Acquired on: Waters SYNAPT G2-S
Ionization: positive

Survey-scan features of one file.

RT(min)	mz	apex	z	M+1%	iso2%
3.87	120.081	4.7e3	1	13	-
3.88	206.045	1.3e4	1	10	-
3.92	301.212	8.7e3	1	19	-
3.93	299.055	3.0e3	1	19	-
3.95	157.076	3.4e3	-	-	-
3.95	503.117	2.9e3	1	32	-
3.99	182.058	1.1e4	1	10	8
3.99	166.084	8.5e3	1	10	-
4.02	461.107	6.7e3	1	24	5
4.04	285.076	1.1e4	1	18	-
4.07	118.086	4.3e4	-	-	-
4.07	287.197	2.0e4	1	16	3
4.07	261.181	2.8e3	1	19	-
4.08	255.065	5.4e4	1	14	2
4.08	431.097	5.0e4	1	19	4
4.08	202.119	3.9e3	1	12	-
4.10	144.102	1.0e6	1	6	-
4.14	279.134	3.0e3	1	18	-
4.15	162.055	3.7e3	-	-	-
4.15	165.055	2.9e3	-	-	-
4.17	220.118	1.3e4	1	12	-
4.17	330.060	7.2e3	1	11	-
4.17	202.108	5.1e3	1	13	-
4.17	184.097	4.1e3	1	8	-
4.17	119.089	2.8e3	1	10	-
4.20	148.134	8.0e3	-	-	-
4.22	271.061	3.0e3	-	-	-
4.22	242.187	2.8e3	-	-	-
4.24	104.107	1.5e4	1	8	-
4.27	126.022	4.7e4	-	-	-
4.27	501.066	2.9e4	1	13	17
4.27	251.037	2.8e4	1	6	10
4.27	626.080	2.6e4	1	19	19
4.27	751.095	2.6e4	1	40	23
4.27	376.051	2.4e4	1	10	13
4.27	257.081	1.2e4	1	17	3
4.27	813.602	8.9e3	1	76	28
4.27	688.587	8.4e3	2	43	-
4.27	108.012	5.5e3	1	3	6
4.27	689.586	5.2e3	1	35	-
4.27	751.595	4.1e3	-	-	-
4.27	814.103	3.8e3	1	69	18
4.27	752.594	3.2e3	1	27	-
4.29	195.113	2.2e4	1	9	-
4.29	126.092	1.1e4	1	9	-
4.31	773.077	4.3e3	1	18	23
4.35	171.150	7.5e3	-	-	-
4.35	179.005	2.8e3	-	-	-
4.37	140.071	3.6e4	1	8	1
4.37	431.097	4.7e3	1	25	-
4.40	137.071	3.9e5	1	6	-
4.44	360.363	1.9e4	1	25	4
4.46	332.332	3.0e4	1	22	3
4.47	132.102	1.7e4	1	7	-
4.47	211.108	5.3e3	1	17	-
4.47	158.118	4.6e3	1	11	-
4.47	254.162	4.2e3	-	-	-
4.49	304.300	3.1e3	-	-	-
4.51	340.103	3.8e3	1	21	-
4.54	260.150	3.4e3	-	-	-
4.56	230.186	5.6e3	1	16	-
4.58	138.055	3.0e5	1	6	-
4.58	142.123	1.3e4	1	10	-
4.58	109.076	9.8e3	1	9	-
4.58	126.103	4.0e3	-	-	-
4.60	229.155	1.1e4	1	10	-
4.60	160.097	5.2e3	1	12	-
4.64	176.012	1.8e4	1	7	6
4.64	132.022	9.4e3	-	-	-
4.64	364.905	5.4e3	-	-	-
4.64	182.058	3.3e3	-	-	-
4.66	201.935	1.9e4	1	3	16
4.67	225.971	7.6e3	1	8	20
4.67	176.876	2.8e3	-	-	-
4.69	715.855	5.1e3	1	17	52
4.69	617.879	3.5e3	1	16	46
4.71	122.072	1.2e4	1	5	-
4.71	144.048	8.8e3	1	6	-
4.71	595.841	4.7e3	1	14	24
4.71	265.113	3.6e3	1	14	76
4.71	497.864	2.9e3	-	-	-
4.74	378.983	2.9e3	1	17	-
4.78	482.120	2.8e3	1	31	26
4.89	136.941	1.6e5	-	-	-
4.89	336.892	5.7e3	1	9	-
4.91	724.803	3.2e4	1	13	56
4.91	630.823	2.4e4	1	11	12
4.91	138.939	1.7e4	-	-	-
4.91	826.778	8.9e3	1	16	14
4.91	728.800	4.4e3	1	19	17
4.92	528.849	3.5e5	1	8	39
4.92	626.826	2.9e5	1	9	48
4.92	332.895	2.9e5	1	4	24
4.92	234.918	1.8e5	1	3	17
4.92	430.872	1.0e5	1	6	31
4.92	822.781	5.4e4	1	13	64
4.92	532.846	1.9e4	1	10	9
4.94	434.869	4.0e3	-	-	-
4.98	691.820	2.1e4	-	-	-
4.98	593.842	1.1e4	-	-	-
4.98	693.818	1.1e4	-	-	-
4.98	495.865	7.1e3	-	-	-
4.99	299.911	1.1e4	1	6	32
4.99	397.888	8.0e3	-	-	-
4.99	756.813	5.8e3	-	-	-
4.99	758.812	3.0e3	-	-	-
4.99	399.886	2.7e3	-	-	-
5.01	201.934	3.7e4	1	4	15
5.01	198.053	7.0e3	1	9	8
5.04	364.905	2.1e4	1	6	29
5.04	527.875	4.6e3	1	10	43
5.06	690.846	3.0e3	1	18	68
5.08	332.332	1.4e4	1	25	5
5.08	360.363	8.7e3	1	28	5
5.08	257.082	3.5e3	1	17	-
5.08	471.070	2.9e3	-	-	-
5.10	204.124	8.3e3	1	10	-
5.11	174.124	2.5e4	1	8	1
5.14	126.023	1.1e4	-	-	-
5.14	230.126	7.7e3	1	11	-
5.14	188.104	3.9e3	-	-	-
5.24	332.333	1.6e4	1	22	4
5.24	360.364	9.2e3	-	-	-
5.24	185.961	4.5e3	-	-	-
5.24	332.957	2.8e3	-	-	-
5.26	316.984	2.8e3	-	-	-
5.28	284.974	8.8e3	1	6	7
5.28	202.971	4.5e3	-	-	-
5.28	595.977	2.9e3	1	14	-
5.30	530.983	9.1e3	1	13	11
5.30	448.980	6.8e3	1	10	10
5.30	694.989	5.1e3	1	14	16
5.30	776.993	4.8e3	1	21	-
5.30	612.986	4.5e3	1	13	11
5.35	802.020	5.3e3	1	15	-
5.35	843.524	3.4e3	1	19	-
5.36	515.009	2.3e5	1	9	2
5.36	269.000	2.3e5	1	4	1
5.36	186.996	1.9e5	1	3	1
5.36	433.006	1.8e5	1	8	2
5.36	104.993	1.4e5	1	2	-
5.36	843.023	1.4e5	1	16	4
5.36	679.016	1.1e5	1	13	3
5.36	761.019	1.1e5	1	15	4
5.36	597.012	9.0e4	1	11	3
5.36	351.003	2.1e4	1	8	-
5.36	174.051	1.1e4	1	6	-
5.36	338.058	8.9e3	1	10	-
5.36	584.067	7.4e3	1	15	-
5.36	502.064	3.8e3	1	15	-
5.36	666.070	3.7e3	-	-	-
5.36	748.075	3.4e3	1	23	-
5.36	830.078	3.2e3	-	-	-
5.41	834.518	3.4e3	1	23	-
5.43	580.003	1.1e5	1	10	5
5.43	169.987	1.1e5	1	2	4
5.43	333.993	9.2e4	1	5	4
5.43	644.997	5.6e4	1	12	9
5.43	497.999	4.9e4	1	8	5
5.43	251.990	4.1e4	1	5	-
5.43	826.013	3.6e4	1	18	8
5.43	662.006	3.6e4	1	14	6
5.43	744.009	3.2e4	1	17	8
5.43	398.987	3.2e4	-	-	-
5.43	316.984	2.6e4	-	-	-
5.43	562.993	2.3e4	-	-	-
5.43	727.000	1.8e4	1	15	10
5.43	480.990	1.8e4	-	-	-
5.43	415.996	1.8e4	1	8	-
5.43	809.003	1.7e4	1	18	16
5.44	428.190	3.1e3	1	21	-
5.48	195.025	2.9e3	-	-	-
5.48	784.980	2.9e3	1	22	-
5.48	643.068	2.8e3	1	24	-
5.50	277.091	1.2e4	1	10	4
5.51	233.052	1.6e4	1	8	-
5.51	174.015	2.8e3	-	-	-
5.55	192.025	4.1e3	-	-	-
5.60	204.135	3.9e3	1	9	-
5.60	242.052	2.9e3	-	-	-
5.62	411.164	3.6e3	1	18	-
5.63	321.117	4.2e3	1	13	-
5.68	347.035	9.0e3	1	12	-
5.70	127.039	2.0e4	1	8	-
5.70	325.052	1.4e4	1	13	-
5.70	363.008	8.4e3	1	13	6
5.70	303.070	4.1e3	-	-	-
5.70	149.021	3.7e3	-	-	-
5.73	165.063	8.5e3	1	8	-
5.73	311.159	5.4e3	1	18	-
5.73	270.180	4.0e3	1	15	-
5.75	285.155	4.2e3	1	17	-
5.75	355.262	3.7e3	1	25	-
5.78	705.378	2.9e3	1	39	13
5.83	245.160	6.6e3	1	10	-
5.85	211.068	7.7e3	1	12	-
5.85	130.049	3.0e3	1	5	-
5.87	271.139	3.8e4	1	12	2
5.87	293.121	2.8e3	1	14	-
5.88	198.087	7.0e3	1	7	-
5.88	110.071	4.2e3	-	-	-
5.92	143.081	1.8e5	1	5	-
5.92	240.053	4.0e3	1	15	-
5.92	101.071	3.0e3	1	5	-
5.95	207.112	1.1e4	1	13	-
5.95	281.149	4.5e3	1	18	-
5.96	160.108	7.0e3	1	10	-
5.98	215.139	3.3e3	-	-	-
6.02	338.086	4.8e4	1	15	3
6.02	162.055	2.0e4	1	10	-
6.02	229.154	1.4e4	1	15	2
6.02	241.154	7.9e3	1	16	-
6.02	285.155	4.3e3	1	13	-
6.02	376.042	3.9e3	1	15	11
6.02	360.068	3.5e3	1	18	-
6.05	240.095	3.7e3	1	10	-
6.12	293.121	2.8e3	-	-	-
6.23	189.087	3.4e3	1	10	-
6.28	325.088	3.3e3	1	25	14
6.32	162.112	2.8e5	1	6	1
6.32	103.039	1.6e4	1	5	-
6.32	102.091	4.0e3	1	7	-
6.37	132.077	1.0e5	1	4	-
6.37	263.145	3.4e3	1	11	-
6.37	152.056	2.9e3	-	-	-
6.44	124.087	6.4e3	1	8	-
6.44	168.051	5.4e3	1	6	-
6.46	241.154	5.4e3	1	16	-
6.48	189.087	3.2e3	1	6	-
6.48	290.149	2.8e3	1	12	-
6.50	144.102	2.9e3	1	9	-
6.54	297.144	1.0e6	1	12	1
6.55	192.102	2.2e4	1	11	-
6.55	253.155	9.5e3	1	15	-
6.55	255.134	6.8e3	1	15	-
6.55	210.112	5.5e3	1	16	-
6.55	194.117	3.0e3	1	16	-
6.57	190.118	3.2e3	-	-	-
6.62	592.296	4.0e3	1	29	6
6.64	146.092	5.2e4	1	6	1
6.64	128.082	3.1e3	1	6	-
6.66	129.066	4.0e3	-	-	-
6.71	365.105	4.7e4	1	11	2
6.71	381.079	3.1e4	1	12	9
6.71	226.107	1.3e4	1	14	-
6.71	176.103	1.1e4	1	7	-
6.71	127.039	5.7e3	1	9	-
6.71	163.060	3.2e3	1	10	-
6.72	270.064	6.1e3	1	12	-
6.72	145.050	4.5e3	1	7	-
6.75	229.155	9.0e4	1	10	-
6.79	301.150	9.3e3	1	14	2
6.82	295.129	7.5e3	1	13	-
6.82	284.172	6.5e3	1	15	-
6.82	313.139	4.2e3	1	16	-
6.84	244.129	3.3e3	1	15	-
6.87	231.170	3.5e4	1	11	1
6.89	160.108	5.6e3	1	7	-
6.89	535.088	2.8e3	1	24	15
6.91	166.086	2.9e3	1	15	-
6.92	217.130	4.1e4	1	9	1
6.92	127.050	6.6e3	1	7	-
6.92	259.092	4.3e3	1	13	-
6.98	146.118	1.8e4	1	7	1
6.98	171.113	3.7e3	-	-	-
6.98	526.175	2.8e3	1	25	-
7.06	176.128	7.5e3	-	-	-
7.07	288.228	7.1e3	1	15	-
7.09	203.139	6.0e3	1	12	-
7.09	350.101	3.4e3	-	-	-
7.14	160.133	1.4e5	1	7	-
7.14	101.060	1.1e4	1	6	-
7.14	340.187	3.9e3	1	15	-
7.14	407.184	2.9e3	1	16	10
7.18	170.093	1.9e4	1	9	-
7.19	294.145	1.1e4	1	15	-
7.19	252.144	4.0e3	-	-	-
7.21	259.165	5.8e3	1	8	-
7.23	311.160	3.0e3	-	-	-
7.24	217.155	3.4e4	1	10	1
7.24	325.113	6.4e3	1	17	-
7.24	145.050	6.0e3	1	9	11
7.31	258.110	4.2e4	1	9	-
7.31	104.107	1.7e4	1	6	-
7.31	533.259	3.5e3	1	33	5
7.36	163.060	4.4e3	1	13	-
7.36	274.092	3.5e3	1	17	-
7.38	281.149	9.4e3	1	15	-
7.38	168.077	7.3e3	1	9	-
7.39	189.123	9.4e3	1	9	-
7.39	129.102	4.1e3	1	9	-
7.39	316.175	2.8e3	1	17	-
7.43	342.154	5.3e3	1	16	5
7.46	267.134	1.9e6	1	12	1
7.46	130.086	7.3e3	1	8	-
7.46	172.097	6.9e3	1	11	-
7.46	126.091	4.5e3	-	-	-
7.46	223.144	4.2e3	1	18	-
7.46	225.123	3.2e3	1	9	-
7.48	533.259	3.9e3	-	-	-
7.53	365.105	2.2e4	1	13	3
7.53	381.079	1.9e4	1	14	11
7.53	318.191	9.1e3	1	15	-
7.56	316.175	3.7e3	-	-	-
7.58	266.160	1.5e4	-	-	-
7.58	353.134	3.3e3	1	18	-
7.58	296.160	3.1e3	1	14	-
7.59	297.144	1.5e5	1	12	2
7.59	229.119	2.5e4	1	12	-
7.59	132.066	3.5e3	-	-	-
7.59	124.087	3.1e3	1	10	-
7.59	170.092	2.9e3	-	-	-
7.61	182.081	4.5e4	1	10	-
7.61	357.165	3.2e3	1	18	-
7.64	262.128	5.9e3	1	15	-
7.66	229.131	5.1e3	1	18	-
7.70	196.097	1.5e4	1	10	-
7.70	156.102	5.0e3	1	12	-
7.73	304.175	3.0e4	1	16	2
7.76	422.144	7.1e3	1	21	-
7.76	226.107	6.5e3	-	-	-
7.76	311.123	3.9e3	1	12	-
7.78	392.133	2.0e4	1	18	3
7.80	340.063	3.2e3	-	-	-
7.83	162.113	3.7e3	-	-	-
7.84	289.150	1.2e4	-	-	-
7.84	283.042	5.7e3	1	16	-
7.84	361.172	3.0e3	-	-	-
7.86	366.063	2.7e3	1	13	56
7.88	256.082	4.6e3	1	12	-
7.90	422.195	4.8e3	1	23	-
7.91	276.144	2.9e3	-	-	-
7.93	266.124	4.2e3	-	-	-
7.96	382.077	2.1e4	1	21	3
7.96	206.045	1.1e4	1	11	-
7.96	334.186	6.4e3	1	22	-
7.96	302.160	3.0e3	-	-	-
8.00	305.076	5.0e3	1	16	-
8.00	189.087	4.0e3	-	-	-
8.05	248.113	2.5e4	1	12	-
8.05	332.170	3.8e3	-	-	-
8.05	343.161	3.8e3	1	21	-
8.07	286.140	1.7e4	-	-	-
8.10	241.130	1.9e4	1	10	-
8.11	130.050	5.1e3	1	8	-
8.11	212.053	5.1e3	1	7	-
8.13	437.239	4.6e3	1	23	-
8.13	413.239	3.6e3	1	24	-
8.15	290.160	5.7e4	1	13	2
8.16	231.098	3.7e3	1	17	-
8.18	314.123	1.4e4	1	18	3
8.18	121.065	4.4e3	-	-	-
8.18	138.092	4.2e3	1	13	-
8.18	241.049	2.8e3	-	-	-
8.22	255.134	9.8e4	1	11	1
8.22	284.043	1.6e4	1	10	6
8.22	210.112	8.8e3	1	13	-
8.22	266.033	7.4e3	1	11	5
8.22	302.054	6.4e3	1	14	-
8.22	192.102	3.1e3	1	14	-
8.23	196.061	2.9e3	-	-	-
8.28	276.144	8.7e4	1	11	2
8.28	262.128	3.3e4	1	11	2
8.28	175.071	9.0e3	-	-	-
8.28	157.061	3.6e3	1	10	-
8.30	356.134	6.7e3	1	17	4
8.32	270.064	5.2e3	1	10	-
8.32	227.113	5.1e3	1	13	-
8.32	210.087	2.9e3	1	11	-
8.34	259.140	4.8e3	-	-	-
8.34	334.185	4.5e3	1	18	-
8.40	252.072	5.6e3	-	-	-
8.43	176.066	9.7e3	-	-	-
8.45	259.129	2.1e4	1	13	-
8.45	213.123	9.2e3	1	14	-
8.45	178.071	6.8e3	1	10	-
8.45	114.055	4.6e3	-	-	-
8.45	160.060	3.8e3	1	7	-
8.47	453.124	3.8e4	1	19	4
8.47	178.950	2.8e3	-	-	-
8.48	303.154	9.0e3	1	8	-
8.48	304.152	2.8e3	-	-	-
8.50	277.093	5.4e3	1	17	-
8.52	144.065	3.4e3	-	-	-
8.52	183.065	2.8e3	-	-	-
8.54	365.173	3.9e4	1	16	5
8.55	306.154	1.3e4	1	15	-
8.57	467.248	7.2e4	1	20	3
8.57	348.069	3.9e3	-	-	-
8.59	267.133	1.3e4	1	17	-
8.59	177.039	4.2e3	-	-	-
8.59	391.026	2.8e3	-	-	-
8.60	384.114	4.9e3	1	20	-
8.60	453.233	3.6e3	1	20	-
8.60	375.052	3.2e3	-	-	-
8.63	205.082	4.8e3	-	-	-
8.65	159.076	3.5e3	-	-	-
8.67	298.052	1.7e4	1	11	7
8.67	351.158	9.2e3	-	-	-
8.67	350.180	4.8e3	1	18	-
